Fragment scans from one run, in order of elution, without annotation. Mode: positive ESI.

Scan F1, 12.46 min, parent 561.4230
111.116:0.409
237.162:0.676
306.242:0.535
312.191:0.409
333.286:0.479
375.326:0.409
389.244:0.380
417.235:0.380
499.461:1.000
501.403:0.634
502.399:0.747
503.428:0.395
543.320:0.437
544.449:0.662

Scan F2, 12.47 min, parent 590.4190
59.051:0.171
109.103:0.226
123.112:0.188
278.159:0.236
278.172:1.000
334.204:0.348
388.376:0.292
408.423:0.309
484.386:0.226
492.335:0.188
506.199:0.160
517.436:0.182
527.278:0.171
549.308:0.375

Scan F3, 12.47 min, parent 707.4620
70.067:0.026
89.068:0.058
179.074:0.025
184.084:0.040
220.133:0.031
267.124:0.028
283.259:0.026
343.270:0.026
421.234:0.036
423.275:0.029
521.315:0.026
535.358:0.024
694.131:0.074
707.471:1.000

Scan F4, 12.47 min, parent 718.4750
115.076:0.488
225.003:0.349
318.208:0.384
334.922:0.511
372.209:0.384
462.268:1.000
553.376:0.488
563.356:0.744
564.503:0.453
577.480:0.721
577.514:0.974
616.356:0.384
643.389:0.628
672.326:0.535

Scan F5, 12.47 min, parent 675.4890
129.059:0.869
140.070:0.522
177.080:0.739
263.162:0.913
267.125:0.630
346.711:0.522
386.109:1.000
399.811:0.869
443.304:0.543
489.396:0.739
570.402:0.522
575.302:0.565
613.391:0.674
648.404:0.739

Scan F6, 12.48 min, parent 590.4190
108.088:0.148
115.074:0.054
278.174:1.000
279.174:0.070
279.182:0.219
331.186:0.050
403.340:0.115
404.962:0.142
416.350:0.064
434.249:0.058
453.768:0.056
508.979:0.079
512.385:0.054
550.360:0.079

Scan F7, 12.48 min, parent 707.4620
148.097:0.373
341.283:0.373
347.141:0.433
523.412:0.373
561.452:0.493
564.427:0.687
603.346:0.507
616.406:0.418
634.509:0.433
661.407:0.388
662.354:1.000
663.458:0.612
667.184:0.463
673.487:0.433

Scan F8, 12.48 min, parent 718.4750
89.057:0.319
250.143:0.270
305.184:0.606
346.213:0.238
354.891:0.410
407.182:0.311
552.363:0.344
553.353:0.483
577.510:0.625
577.533:1.000
598.970:0.442
646.286:0.238
659.542:0.238
685.466:0.287

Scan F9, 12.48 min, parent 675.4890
117.088:0.397
161.118:0.492
164.093:0.413
186.121:0.508
221.135:0.635
349.196:0.397
366.303:0.540
384.261:1.000
401.230:0.682
477.306:0.508
503.338:0.746
613.481:0.556
617.447:0.476
638.337:0.460

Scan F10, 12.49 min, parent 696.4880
170.118:0.279
186.132:0.189
210.143:0.306
210.156:0.189
213.112:0.272
238.191:0.245
283.273:0.166
311.299:1.000
311.311:0.206
329.832:0.208
440.266:0.313
520.378:0.174
523.441:0.268
550.452:0.183

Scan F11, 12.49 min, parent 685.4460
164.116:0.375
250.188:0.375
311.228:0.594
399.250:0.359
409.406:0.344
511.224:0.531
529.384:0.375
533.313:0.391
541.340:0.453
542.398:0.344
561.865:0.641
587.426:0.406
593.099:0.375
626.367:1.000

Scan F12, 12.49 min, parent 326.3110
88.080:0.105
102.092:0.154
124.080:0.065
155.031:0.065
158.156:0.085
172.170:0.051
186.183:0.067
187.228:0.053
201.129:0.094
253.126:0.073
256.262:1.000
256.272:0.318
257.264:0.082
285.101:0.129

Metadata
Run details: run type: blank
Data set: CoverCrop RootExudates LCMS/MS DDA
Repository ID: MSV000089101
